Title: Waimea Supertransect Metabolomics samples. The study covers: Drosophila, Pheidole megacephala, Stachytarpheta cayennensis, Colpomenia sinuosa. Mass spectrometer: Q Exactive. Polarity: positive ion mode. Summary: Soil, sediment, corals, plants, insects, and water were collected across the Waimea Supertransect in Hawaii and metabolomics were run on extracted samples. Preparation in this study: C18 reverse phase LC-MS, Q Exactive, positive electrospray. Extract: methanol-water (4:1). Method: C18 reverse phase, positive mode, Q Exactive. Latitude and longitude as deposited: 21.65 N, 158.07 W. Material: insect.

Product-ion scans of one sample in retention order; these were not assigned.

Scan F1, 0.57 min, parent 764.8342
90.9773 329
106.9514 65
158.9643 142
220.9340 474
226.9522 190
242.9256 112
272.9454 63
288.9217 999
356.9061 133
424.8969 224

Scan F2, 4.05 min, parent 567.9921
123.0668 999
220.9712 89
222.0928 24
222.9684 91
237.9971 21
303.0047 17
371.0254 611
373.0235 603
374.0452 17
482.9653 27

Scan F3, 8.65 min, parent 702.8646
90.9771 453
158.9641 499
190.9938 20
226.9517 999
294.9383 25
309.7096 24
362.9264 217
412.4579 19
430.9145 41
509.7578 19

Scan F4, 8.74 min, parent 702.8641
90.9773 398
158.9643 551
226.9517 999
294.9405 20
318.2040 17
326.8282 18
349.1384 17
362.9269 185
430.9156 55
561.1927 21

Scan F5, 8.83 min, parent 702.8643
90.9064 14
90.9773 394
158.9643 548
226.9517 999
294.9391 52
309.7081 27
362.9272 153
430.9139 65

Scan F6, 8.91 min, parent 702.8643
90.9772 390
137.1410 16
158.9642 524
226.9516 999
294.9381 42
309.7128 21
309.8644 15
362.9268 171
430.9163 45
632.1067 17

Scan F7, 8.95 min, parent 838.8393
90.9772 331
158.9642 445
226.9517 999
294.9393 36
362.9262 214
430.9152 176
498.1990 21
771.9480 25

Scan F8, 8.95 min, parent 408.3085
81.0192 760
94.0269 320
150.0894 160
164.1048 152
178.1202 147
192.1353 129
206.1518 148
221.1754 234
250.1779 999
266.1727 236

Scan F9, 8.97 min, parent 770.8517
90.9773 361
158.9642 467
226.9517 999
294.9410 45
338.0759 26
362.9257 171
430.9144 76
516.5123 25
611.4384 28
682.0505 26

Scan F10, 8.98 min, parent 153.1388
79.9975 15
89.0026 186
98.0079 54
101.0119 27
112.0184 45
117.9598 65
118.9677 14
135.9701 33
140.9756 26
153.1388 999

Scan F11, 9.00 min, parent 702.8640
90.9772 390
158.9642 499
226.9516 999
281.9782 13
294.9380 57
309.7104 22
358.8911 13
362.9260 205
430.9149 54

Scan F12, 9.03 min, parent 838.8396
90.9773 292
158.9641 422
226.9517 999
294.9386 27
305.0509 23
309.7325 26
362.9270 229
430.9134 183
515.0748 21
548.8339 20

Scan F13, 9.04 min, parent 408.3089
81.0192 677
94.0270 286
150.0894 135
164.1048 116
178.1209 138
192.1363 124
206.1523 150
221.1755 212
250.1777 999
266.1722 197

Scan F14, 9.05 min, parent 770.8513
90.9773 393
92.8703 22
139.8459 22
158.9644 531
226.9519 999
294.9396 34
309.7166 29
362.9282 163
430.9140 118

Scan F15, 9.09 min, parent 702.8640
90.9772 382
158.9642 554
175.1651 16
178.1025 12
180.8381 12
226.9517 999
294.9391 51
309.7338 18
362.9265 184
430.9142 54

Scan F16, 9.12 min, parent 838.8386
90.9772 315
158.9643 460
226.9516 999
294.9389 38
362.9262 225
430.9139 178
712.7002 21
807.8726 24

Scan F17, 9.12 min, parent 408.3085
81.0192 999
94.0270 377
122.0581 162
150.0892 196
178.1207 195
192.1367 158
206.1522 208
221.1754 297
250.1780 949
266.1736 162

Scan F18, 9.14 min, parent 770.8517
90.9772 324
158.9642 421
184.0238 26
226.9517 999
294.9402 23
343.9865 20
362.9270 205
430.9137 80
450.4980 20
500.3163 19

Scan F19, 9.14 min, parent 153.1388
79.9973 11
89.0026 152
98.0078 41
101.0116 23
112.0183 29
117.9599 60
118.9678 10
135.9704 24
140.9758 19
153.1388 999

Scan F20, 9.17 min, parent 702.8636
90.9772 387
158.9642 501
226.9516 999
294.9400 35
309.7203 16
309.7516 16
362.9264 191
430.9128 50
619.6728 11
626.8320 13

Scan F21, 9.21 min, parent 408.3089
81.0192 931
94.0269 390
150.0886 159
164.1049 182
178.1205 197
192.1365 162
206.1519 150
221.1752 283
250.1779 999
266.1729 195

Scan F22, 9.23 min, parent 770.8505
90.9772 360
158.9643 449
226.9515 999
294.9394 20
309.7185 17
309.7500 22
362.9267 165
430.9134 81
578.8828 19
687.1495 17

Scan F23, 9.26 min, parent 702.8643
90.9773 390
158.9642 498
226.9517 999
294.9396 38
309.7232 20
362.9264 157
430.9168 38
514.6943 12
592.4192 16
657.9414 14

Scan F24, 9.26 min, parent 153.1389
79.9974 12
89.0026 117
98.0078 29
100.0143 12
101.0117 19
112.0184 33
117.9598 44
135.9702 23
140.9757 11
153.1387 999

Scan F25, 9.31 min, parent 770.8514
90.9772 352
158.9642 476
173.8386 14
226.9517 999
294.9394 32
362.9269 159
430.9163 88
483.9411 18

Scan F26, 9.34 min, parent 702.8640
90.9773 360
158.9642 484
171.9425 11
226.9516 999
294.9388 37
309.7291 13
362.9261 174
430.9163 44
642.5884 12

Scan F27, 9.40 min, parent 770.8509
90.9772 329
158.9641 440
226.9516 999
236.8079 13
362.9260 168
430.9149 91
725.1462 20
725.2698 16
745.6310 15

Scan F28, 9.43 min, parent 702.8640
90.9772 375
158.9643 498
226.9516 999
294.9388 36
362.9261 162
430.9134 44

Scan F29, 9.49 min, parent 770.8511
90.9772 355
113.1411 12
158.9642 474
161.0113 12
161.7998 12
226.9517 999
294.9396 39
362.9259 179
430.9128 97
590.0009 14

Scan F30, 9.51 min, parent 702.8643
90.9773 360
158.9643 473
226.9518 999
294.9405 36
362.9267 141
430.9146 61
